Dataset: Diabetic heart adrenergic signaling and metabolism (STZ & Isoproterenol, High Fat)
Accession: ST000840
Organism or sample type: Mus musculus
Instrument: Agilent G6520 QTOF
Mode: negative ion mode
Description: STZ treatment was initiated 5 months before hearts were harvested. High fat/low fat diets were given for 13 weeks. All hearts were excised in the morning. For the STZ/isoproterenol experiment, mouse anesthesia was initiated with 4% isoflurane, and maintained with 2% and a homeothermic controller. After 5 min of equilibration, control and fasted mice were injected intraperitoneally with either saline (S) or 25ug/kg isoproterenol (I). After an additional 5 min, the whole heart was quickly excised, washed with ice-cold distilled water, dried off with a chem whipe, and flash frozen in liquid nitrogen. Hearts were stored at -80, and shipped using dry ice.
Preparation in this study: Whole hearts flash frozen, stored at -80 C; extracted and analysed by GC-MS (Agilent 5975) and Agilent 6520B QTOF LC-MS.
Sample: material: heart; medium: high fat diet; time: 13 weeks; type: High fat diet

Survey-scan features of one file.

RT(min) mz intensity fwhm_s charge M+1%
27.82 479.166 3.8e3 18 1 40
27.83 332.261 8.3e2 7 - -
27.87 833.568 9.9e2 26 - -
27.88 713.173 4.7e3 20 1 56
27.90 624.339 1.2e3 22 1 43
27.90 971.487 9.8e2 20 1 69
27.92 584.345 1.2e3 20 1 44
27.93 715.172 3.2e3 21 1 44
27.93 437.262 1.1e3 23 - -
27.95 820.543 1.2e3 6 - -
27.98 925.501 4.1e3 35 - -
27.98 336.892 1.9e3 38 - -
27.98 248.968 1.3e3 107 - -
27.98 288.908 1.2e3 8 - -
27.98 380.963 9.2e2 13 - -
28.02 210.927 1.0e3 51 - -
28.03 856.495 2.3e3 70 - -
28.03 926.504 1.9e3 36 - -
28.03 951.523 1.3e3 9 - -
28.07 561.477 4.7e3 57 - -
28.07 480.298 1.8e3 27 1 40
28.07 325.178 1.2e3 47 - -
28.07 766.524 8.8e2 47 - -
28.07 776.138 8.5e2 40 - -
28.08 773.138 2.6e3 31 1 67
28.08 951.516 1.4e3 35 - -
28.08 579.127 1.1e3 25 1 45
28.08 447.262 8.2e2 12 - -
28.12 461.247 2.4e3 28 - -
28.12 285.092 1.0e3 55 - -
28.12 327.228 1.0e3 14 - -
28.13 775.136 1.9e3 31 - -
28.13 577.126 1.5e3 20 - -
28.13 743.527 1.1e3 120 - -
28.13 575.107 1.0e3 25 1 54
28.15 465.291 1.1e3 22 - -
28.17 461.743 1.3e3 23 - -
28.17 275.101 8.1e2 21 - -
28.18 519.100 2.7e3 86 - -
28.20 872.533 8.2e2 5 - -
28.22 775.524 1.4e3 89 - -
28.23 801.539 1.3e3 53 - -
28.23 407.267 8.2e2 29 - -
28.25 589.159 2.2e3 29 1 44
28.25 789.974 8.8e2 14 - -
28.27 562.481 2.0e3 51 - -
28.27 535.462 1.6e3 63 - -
28.27 959.955 1.2e3 80 - -
28.27 247.037 1.2e3 15 - -
28.28 325.024 1.2e3 53 - -
28.28 938.983 1.1e3 283 - -
28.28 553.182 1.1e3 24 - -
28.30 679.146 1.5e3 39 - -
28.30 259.915 1.0e3 79 - -
28.35 233.919 8.7e2 18 - -
28.37 256.231 1.8e3 50 - -
28.38 897.573 1.0e3 65 - -
28.40 949.503 1.0e3 30 - -
28.43 681.144 1.9e3 38 1 53
28.45 174.952 8.9e2 66 - -
28.46 120.035 8.3e2 52 - -
28.50 197.804 9.7e2 41 - -
28.53 263.004 8.3e2 6 - -
28.53 832.276 8.3e2 6 - -
28.55 700.504 8.4e2 24 - -
28.56 389.300 1.1e3 50 1 33
28.56 380.967 1.0e3 43 - -
28.58 134.892 1.4e3 259 - -
28.58 392.282 8.9e2 51 - -
28.63 332.264 1.7e3 62 - -
28.63 1188.729 1.5e3 133 - -
28.63 422.224 8.7e2 8 - -
28.63 443.233 8.3e2 22 - -
28.65 369.234 1.2e3 25 - -
28.66 779.474 2.1e3 133 - -
28.66 247.040 1.1e3 22 - -
28.68 776.538 1.4e3 262 - -
28.68 845.543 8.7e2 26 - -
28.70 833.566 1.7e3 48 - -
28.70 699.160 1.2e3 23 - -
28.70 406.155 1.1e3 8 - -
28.70 173.952 8.1e2 6 - -
28.73 696.163 3.4e3 32 - -
28.73 289.053 1.1e3 44 - -
28.75 367.236 3.0e3 49 1 25
28.75 198.950 1.4e3 160 - -
28.75 445.223 1.3e3 64 - -
28.75 693.959 1.0e3 176 - -
28.75 958.219 9.4e2 10 - -
28.75 663.179 8.4e2 13 - -
28.76 697.160 3.8e3 32 1 52
28.76 856.496 8.1e2 19 - -
28.78 659.186 3.2e3 30 1 51
28.78 700.494 9.1e2 8 - -
28.78 285.095 8.4e2 10 - -
28.80 391.281 2.8e3 79 - -
28.80 284.261 8.8e2 41 - -
28.83 907.242 1.0e3 26 1 79
28.83 789.966 8.7e2 10 - -
28.85 801.536 1.3e3 29 - -
28.85 282.245 9.9e2 6 - -
28.85 260.913 8.7e2 38 - -
28.86 853.259 9.1e2 39 1 78
28.90 837.527 3.7e3 130 - -
28.90 848.527 3.0e3 82 - -
28.90 802.547 1.3e3 7 - -
28.90 673.239 1.3e3 23 - -
28.91 709.213 2.1e3 30 1 59
28.91 256.234 1.4e3 7 - -
28.91 275.101 9.6e2 24 - -
28.91 673.466 9.2e2 59 - -
28.91 889.234 8.2e2 9 1 80
28.93 443.232 1.2e3 26 - -
28.95 116.959 1.0e3 46 - -
28.95 593.353 9.1e2 19 - -
28.96 849.530 1.7e3 71 - -
28.96 422.223 9.5e2 117 - -
28.96 173.954 8.2e2 44 - -
28.98 821.550 1.3e3 47 - -
28.98 780.483 1.1e3 160 - -
28.98 912.548 1.0e3 121 - -
29.01 208.067 9.9e2 25 - -
29.01 746.497 8.6e2 44 - -
29.03 1186.715 2.5e3 108 - -
29.05 911.546 1.6e3 105 - -
29.06 838.532 1.6e3 80 - -
29.13 259.916 8.6e2 19 - -
29.14 742.524 1.8e3 127 - -
29.14 325.028 1.1e3 8 - -
29.14 847.513 1.1e3 35 - -
29.16 699.476 1.0e3 27 - -
29.18 1185.712 3.5e3 147 - -
29.18 802.537 1.3e3 74 - -
29.18 847.525 1.1e3 17 - -
29.19 289.052 1.1e3 16 - -
29.19 563.490 9.7e2 103 1 40
29.23 520.102 1.0e3 78 - -
29.24 233.039 9.9e2 25 - -
29.24 787.503 9.2e2 20 - -
29.24 325.024 8.5e2 10 - -
29.26 775.519 1.2e3 65 - -
29.28 1187.724 2.2e3 137 - -
29.28 120.034 8.6e2 15 - -
29.29 812.520 4.4e3 70 1 29
29.31 832.562 2.7e3 185 - -
29.31 257.919 1.3e3 97 - -
29.31 768.525 9.8e2 8 - -
29.33 280.977 8.2e2 31 - -
29.34 247.040 9.7e2 14 - -
29.34 241.210 8.6e2 41 - -
29.39 592.855 9.9e2 65 - -
29.41 780.489 8.4e2 14 - -
29.44 282.246 1.0e3 41 - -
29.46 327.229 8.5e2 10 - -
29.48 814.523 8.4e2 48 - -
29.48 847.517 8.2e2 10 - -
29.51 766.528 1.0e3 60 - -
29.51 327.225 9.8e2 70 - -
29.53 890.549 2.4e3 117 - -
29.53 592.351 1.3e3 119 - -
29.58 789.983 9.0e2 7 - -
29.59 833.270 1.3e3 55 - -
29.59 673.473 9.9e2 14 - -
29.59 863.544 9.3e2 48 - -
29.59 889.236 8.2e2 16 - -
29.61 896.580 3.7e3 375 - -
29.61 275.100 9.3e2 27 - -
29.68 329.281 2.4e3 64 - -
29.69 389.301 1.6e3 51 1 33
29.69 995.991 9.0e2 71 - -
29.71 285.093 1.0e3 39 - -
29.72 832.270 2.7e3 45 - -
29.72 897.581 1.3e3 125 - -
29.72 330.972 8.5e2 21 - -
29.74 796.298 1.1e3 31 - -
29.76 442.127 1.5e3 224 - -
29.79 794.296 3.6e3 39 1 64
29.79 846.522 1.6e3 13 - -
29.79 521.097 8.6e2 9 - -
29.81 784.474 8.2e2 35 - -
29.82 723.491 8.4e2 10 - -
29.84 838.523 1.1e3 6 - -
29.86 247.042 1.0e3 19 - -
29.86 891.544 9.4e2 37 - -
29.92 285.097 8.4e2 9 - -
29.99 327.227 1.2e3 53 - -
29.99 766.534 1.1e3 27 - -
29.99 120.035 9.6e2 48 - -
29.99 767.545 9.1e2 82 - -
29.99 777.460 8.6e2 8 - -
30.07 465.118 1.5e3 125 - -
30.07 899.549 1.3e3 91 - -
30.07 380.968 9.0e2 105 - -
30.09 275.099 1.0e3 10 - -
30.09 849.527 8.6e2 39 - -
30.11 289.055 1.4e3 15 - -
30.14 644.491 2.3e3 91 1 42
30.17 784.478 9.0e2 52 - -
30.17 316.874 8.7e2 64 - -
30.19 208.067 9.7e2 61 - -
30.19 891.540 8.8e2 34 - -
30.19 769.501 8.6e2 23 - -
30.21 822.555 1.2e3 25 - -
30.21 847.545 1.1e3 6 - -
30.21 826.536 8.9e2 50 - -
30.21 330.971 8.1e2 24 - -
30.22 779.477 1.7e3 47 - -
30.22 834.529 1.1e3 23 - -
30.26 824.530 3.4e3 64 - -
30.26 407.150 8.4e2 93 - -
30.27 765.522 2.5e3 114 - -
30.27 247.040 1.3e3 24 - -
30.29 600.225 1.1e3 107 - -
30.31 116.960 1.0e3 98 - -
30.32 257.919 1.1e3 53 - -
30.32 233.039 9.5e2 32 - -
30.32 670.533 8.6e2 13 - -
30.34 645.493 1.0e3 36 1 31
30.34 241.212 8.1e2 43 - -
30.39 825.533 1.9e3 64 - -
30.39 802.540 9.7e2 25 - -
30.40 248.967 1.2e3 13 - -
30.44 959.955 1.4e3 230 - -
30.45 745.491 1.2e3 18 - -
30.47 259.916 9.4e2 74 - -
30.49 847.538 1.2e3 14 - -
30.52 848.525 1.4e3 19 - -
30.54 770.509 8.3e2 37 - -
30.60 407.146 8.2e2 9 - -
30.62 848.538 1.1e3 23 - -
30.64 914.567 3.2e3 60 1 41
30.67 670.527 1.0e3 19 - -
30.69 227.197 1.2e3 77 - -
30.69 275.102 9.1e2 104 - -
30.70 232.919 1.2e3 73 - -
30.75 586.485 1.3e3 125 - -
30.77 233.038 9.3e2 16 - -
30.79 732.513 8.9e2 40 - -
30.79 327.229 8.6e2 16 - -
30.85 430.965 8.6e2 67 - -
30.87 995.992 1.4e3 144 - -
30.87 422.223 9.6e2 79 - -
30.92 751.527 1.5e3 167 - -
30.92 247.042 1.1e3 36 - -
30.97 789.972 9.8e2 36 - -
30.97 670.527 8.8e2 9 - -
30.99 866.556 1.5e3 210 - -
31.00 592.352 1.1e3 52 - -
31.00 637.198 9.8e2 39 1 49
31.05 834.538 8.8e2 45 - -
31.08 770.520 9.6e2 38 - -
31.10 289.054 1.2e3 69 - -
31.12 232.916 9.0e2 10 - -
31.13 817.578 8.3e2 51 - -
31.15 776.541 9.9e2 8 - -
31.18 124.005 8.4e2 14 - -
31.22 284.261 1.0e3 121 - -
31.23 745.461 1.1e3 8 - -
31.23 479.163 8.7e2 11 - -
31.27 600.220 1.1e3 29 1 48
31.27 938.983 9.3e2 33 - -
31.30 248.969 1.5e3 209 - -
31.30 770.517 1.1e3 19 - -
31.30 848.543 1.1e3 31 - -
31.32 751.517 1.5e3 17 - -
31.32 712.442 8.4e2 42 - -
31.37 958.216 9.3e2 14 - -
31.40 232.995 8.4e2 25 - -
31.43 745.462 1.2e3 15 - -
31.43 620.584 8.1e2 28 - -
31.45 776.543 9.4e2 16 - -
31.47 732.506 1.3e3 30 - -
31.47 407.148 1.1e3 34 - -
31.47 253.212 1.0e3 42 - -
31.47 854.552 8.1e2 31 - -
31.48 1026.339 8.9e2 60 1 51
31.50 863.548 2.5e3 68 - -
31.52 768.521 2.8e3 166 - -
31.52 407.152 1.0e3 25 - -
31.52 120.036 8.7e2 79 - -
31.53 839.543 1.4e3 43 - -
31.53 873.571 1.1e3 54 - -
31.55 744.539 1.3e3 125 - -
31.57 479.171 8.7e2 27 - -
31.57 753.458 8.1e2 46 - -
31.58 116.959 1.2e3 51 - -
31.60 629.534 1.8e3 102 - -
31.60 1023.340 1.5e3 86 1 91
31.60 823.541 9.1e2 18 - -
31.62 751.514 1.4e3 15 - -
31.65 233.040 9.4e2 8 - -
31.66 728.511 1.2e3 112 - -
31.66 289.053 1.1e3 75 - -
31.68 726.518 1.0e3 54 - -
31.70 695.450 1.0e3 102 - -
31.70 778.531 1.0e3 7 - -
31.71 701.492 1.0e3 171 1 61
31.75 759.552 1.5e3 184 - -
31.75 1025.340 1.2e3 91 - -
31.76 674.472 1.3e3 169 - -
31.76 770.518 1.2e3 35 - -
31.78 805.464 9.7e2 6 - -
31.78 637.195 9.1e2 28 - -
31.81 796.534 3.8e3 177 1 41
31.83 670.555 1.0e3 30 1 34
31.83 657.565 9.4e2 12 - -
31.83 620.583 8.1e2 57 - -
31.85 848.558 1.5e3 69 - -
31.85 938.987 8.6e2 9 - -
31.86 732.502 1.5e3 27 - -
31.86 247.043 9.6e2 8 - -
31.90 805.476 8.5e2 21 - -
31.90 753.463 8.3e2 12 - -
31.91 673.468 2.8e3 149 - -
31.91 769.520 1.4e3 178 - -
31.91 756.473 8.2e2 50 - -
31.93 753.452 9.3e2 17 - -
31.95 745.464 1.2e3 23 - -
31.98 889.561 1.1e3 122 - -
31.98 631.533 8.3e2 87 - -
32.11 120.035 1.1e3 45 - -
32.13 819.577 3.8e3 187 - -
32.13 781.490 1.0e3 108 1 64
32.13 823.549 1.0e3 26 - -
32.15 751.516 1.3e3 89 - -
32.18 280.231 1.5e3 156 - -
32.18 465.116 1.3e3 19 - -
32.18 866.556 1.1e3 12 - -
32.20 758.553 2.8e3 175 - -
32.23 886.535 1.2e3 60 - -
32.23 247.040 1.1e3 30 - -
32.25 866.545 1.0e3 7 - -
32.25 138.938 8.4e2 48 - -
32.26 303.226 1.3e3 88 - -
32.26 282.244 9.8e2 18 - -
32.26 275.101 8.4e2 54 - -
32.26 232.997 8.2e2 34 - -
32.28 745.474 1.3e3 12 - -
32.31 700.492 2.2e3 269 - -
32.31 329.248 8.8e2 14 - -
32.31 890.559 8.2e2 59 - -
32.34 695.455 9.9e2 96 - -
32.34 753.458 8.9e2 45 - -
32.34 177.036 8.5e2 18 - -
32.36 866.556 9.7e2 13 - -
32.38 465.123 1.0e3 6 - -
32.38 670.561 8.2e2 21 - -
32.39 732.497 1.3e3 33 - -
32.41 840.556 3.3e3 177 - -
32.43 809.568 2.1e3 188 - -
32.44 805.467 9.9e2 77 - -
32.46 830.478 8.8e2 25 - -
32.48 284.261 8.9e2 13 - -
32.49 327.227 1.4e3 97 - -
32.49 198.950 9.4e2 27 - -
32.51 885.532 2.1e3 57 - -
32.53 823.542 1.2e3 11 - -
32.53 712.442 9.5e2 88 - -
32.54 465.121 1.4e3 10 - -
32.58 233.038 1.0e3 36 - -
32.59 422.223 8.6e2 34 - -
32.61 804.461 1.6e3 76 - -
32.63 282.247 1.3e3 156 - -
32.63 442.129 1.1e3 35 - -
32.63 248.967 1.1e3 9 - -
32.64 745.487 1.1e3 16 - -
32.64 823.540 1.1e3 8 - -
32.64 769.517 1.0e3 8 - -
32.68 208.067 1.0e3 93 - -
32.71 247.044 1.1e3 6 - -
32.73 745.464 1.2e3 6 - -
32.73 767.517 9.6e2 57 - -
32.74 777.498 8.4e2 15 - -
32.79 247.039 1.1e3 18 - -
32.79 253.212 1.0e3 109 - -
32.83 198.952 8.9e2 18 - -
32.83 784.562 8.1e2 55 - -
32.84 285.093 1.9e3 146 - -
32.84 797.533 1.6e3 93 - -
32.89 848.561 1.7e3 57 - -
32.89 854.557 9.8e2 68 - -
32.91 753.460 9.5e2 15 - -
32.96 465.120 1.4e3 26 - -
32.96 674.480 8.5e2 13 - -
32.99 391.280 9.7e2 67 - -
33.02 823.538 9.5e2 18 - -
33.02 786.490 8.2e2 8 - -
33.04 756.480 8.6e2 109 - -
33.07 728.511 9.6e2 43 - -
33.09 873.581 1.1e3 8 - -
33.09 781.486 8.5e2 8 - -
33.11 791.524 1.9e3 10 - -
33.14 592.556 3.1e3 168 - -
33.14 680.568 8.4e2 8 - -
33.16 652.574 8.7e2 61 - -
33.17 744.541 1.2e3 51 - -
33.17 479.168 1.2e3 79 1 41
33.17 781.501 1.0e3 11 1 68
33.19 715.498 3.1e3 51 - -
33.19 830.478 1.3e3 59 - -
